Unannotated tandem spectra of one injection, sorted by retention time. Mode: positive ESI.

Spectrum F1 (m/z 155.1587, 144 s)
productMz:91.0537, y:166
productMz:92.0599, y:269
productMz:113.1067, y:28
productMz:121.0975, y:703
productMz:131.9737, y:38
productMz:155.1567, y:999

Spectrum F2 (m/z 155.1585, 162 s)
productMz:91.0536, y:161
productMz:92.0598, y:282
productMz:121.0974, y:740
productMz:155.1583, y:999

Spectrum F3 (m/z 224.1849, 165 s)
productMz:58.0699, y:137
productMz:74.0408, y:126
productMz:77.8737, y:108
productMz:88.0450, y:141
productMz:97.9157, y:123
productMz:117.0527, y:141
productMz:177.9539, y:132
productMz:182.1521, y:323
productMz:192.1010, y:137
productMz:200.9702, y:229
productMz:206.0800, y:436
productMz:206.1157, y:999
productMz:206.1523, y:596

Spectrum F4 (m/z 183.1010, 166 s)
productMz:93.0693, y:31
productMz:95.0848, y:39
productMz:97.0643, y:18
productMz:99.0434, y:354
productMz:105.0328, y:26
productMz:109.0641, y:16
productMz:109.1009, y:19
productMz:119.0850, y:34
productMz:123.0798, y:172
productMz:125.0591, y:143
productMz:127.0747, y:111
productMz:137.0954, y:139
productMz:141.0905, y:67
productMz:147.0799, y:44
productMz:155.0697, y:19
productMz:155.1060, y:255
productMz:165.0550, y:24
productMz:165.0903, y:360
productMz:165.1461, y:17
productMz:183.1026, y:999

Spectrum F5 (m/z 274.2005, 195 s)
productMz:74.0581, y:44
productMz:83.0850, y:48
productMz:84.0880, y:48
productMz:101.0388, y:43
productMz:110.0828, y:48
productMz:115.9542, y:47
productMz:128.1064, y:539
productMz:129.1098, y:549
productMz:133.1293, y:52
productMz:146.1359, y:66
productMz:228.0644, y:46
productMz:228.1773, y:106
productMz:246.1850, y:76
productMz:256.0956, y:147
productMz:256.1313, y:139
productMz:256.1722, y:999

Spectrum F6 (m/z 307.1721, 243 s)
productMz:185.1358, y:999
productMz:186.1391, y:66
productMz:307.1734, y:799

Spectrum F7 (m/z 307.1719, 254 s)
productMz:185.1357, y:999
productMz:186.1391, y:75
productMz:307.1728, y:737

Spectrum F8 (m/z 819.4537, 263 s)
productMz:819.4522, y:999
productMz:819.5847, y:33
productMz:819.6437, y:36

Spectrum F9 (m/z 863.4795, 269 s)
productMz:730.7815, y:5
productMz:855.2307, y:6
productMz:863.4783, y:999

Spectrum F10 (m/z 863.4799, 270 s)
productMz:863.4783, y:999
productMz:863.6201, y:38
productMz:863.6865, y:40

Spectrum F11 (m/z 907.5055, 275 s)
productMz:907.5045, y:999
productMz:907.6567, y:37
productMz:907.7272, y:35

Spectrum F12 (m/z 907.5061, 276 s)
productMz:907.5045, y:999
productMz:907.6564, y:34

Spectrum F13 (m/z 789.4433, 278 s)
productMz:789.4429, y:999
productMz:789.5650, y:42
productMz:789.6252, y:35

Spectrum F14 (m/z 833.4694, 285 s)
productMz:833.4682, y:999

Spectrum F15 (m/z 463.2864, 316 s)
productMz:445.2243, y:6
productMz:463.2861, y:999

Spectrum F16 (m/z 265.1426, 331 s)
productMz:121.0645, y:40
productMz:177.0540, y:240
productMz:187.1109, y:38
productMz:195.0644, y:897
productMz:205.0850, y:54
productMz:205.1212, y:82
productMz:209.0792, y:41
productMz:219.1375, y:50
productMz:229.1216, y:41
productMz:247.1314, y:138
productMz:265.1404, y:999

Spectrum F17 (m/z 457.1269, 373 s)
productMz:51.9229, y:7
productMz:65.9689, y:7
productMz:99.0441, y:7
productMz:109.0643, y:8
productMz:169.0986, y:8
productMz:191.1060, y:14
productMz:210.1498, y:8
productMz:229.1411, y:14
productMz:235.0979, y:7
productMz:259.3094, y:7
productMz:273.0531, y:8
productMz:375.1572, y:30
productMz:394.1986, y:9
productMz:399.2099, y:13
productMz:413.0999, y:23
productMz:421.2241, y:9
productMz:439.1177, y:11
productMz:457.1276, y:999

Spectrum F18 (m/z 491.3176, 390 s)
productMz:335.1826, y:7
productMz:491.3175, y:999

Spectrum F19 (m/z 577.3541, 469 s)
productMz:505.3328, y:289
productMz:506.3364, y:38
productMz:577.3459, y:999

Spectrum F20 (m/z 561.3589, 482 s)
productMz:561.3597, y:999

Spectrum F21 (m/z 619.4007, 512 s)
productMz:619.4008, y:999

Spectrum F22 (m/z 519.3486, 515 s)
productMz:184.0728, y:40
productMz:185.0768, y:8
productMz:303.1930, y:7
productMz:429.2575, y:8
productMz:519.3497, y:999

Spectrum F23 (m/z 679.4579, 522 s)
productMz:679.4578, y:999

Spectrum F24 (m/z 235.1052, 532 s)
productMz:111.0533, y:218
productMz:151.0387, y:572
productMz:152.0420, y:27
productMz:235.1057, y:999

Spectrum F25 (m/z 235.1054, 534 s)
productMz:111.0533, y:170
productMz:151.0387, y:455
productMz:235.1056, y:999

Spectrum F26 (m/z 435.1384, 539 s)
productMz:389.1071, y:135
productMz:394.1113, y:117
productMz:407.1176, y:538
productMz:412.1227, y:999
productMz:430.1335, y:787
productMz:435.1436, y:129

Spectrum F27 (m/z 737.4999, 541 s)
productMz:737.4994, y:999

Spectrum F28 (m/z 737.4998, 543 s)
productMz:737.4994, y:999
productMz:737.6620, y:31

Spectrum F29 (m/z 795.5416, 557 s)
productMz:795.5406, y:999
productMz:795.6678, y:31
productMz:795.7229, y:28

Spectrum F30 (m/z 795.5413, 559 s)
productMz:795.5405, y:999
productMz:795.6692, y:29
productMz:795.7228, y:29

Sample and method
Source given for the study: environmental samples
Mass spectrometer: LTQ Orbitrap Elite
Study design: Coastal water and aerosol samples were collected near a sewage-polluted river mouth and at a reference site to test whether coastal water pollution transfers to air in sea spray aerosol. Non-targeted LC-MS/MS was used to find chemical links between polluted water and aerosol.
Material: sea spray aerosol on filter
Dataset: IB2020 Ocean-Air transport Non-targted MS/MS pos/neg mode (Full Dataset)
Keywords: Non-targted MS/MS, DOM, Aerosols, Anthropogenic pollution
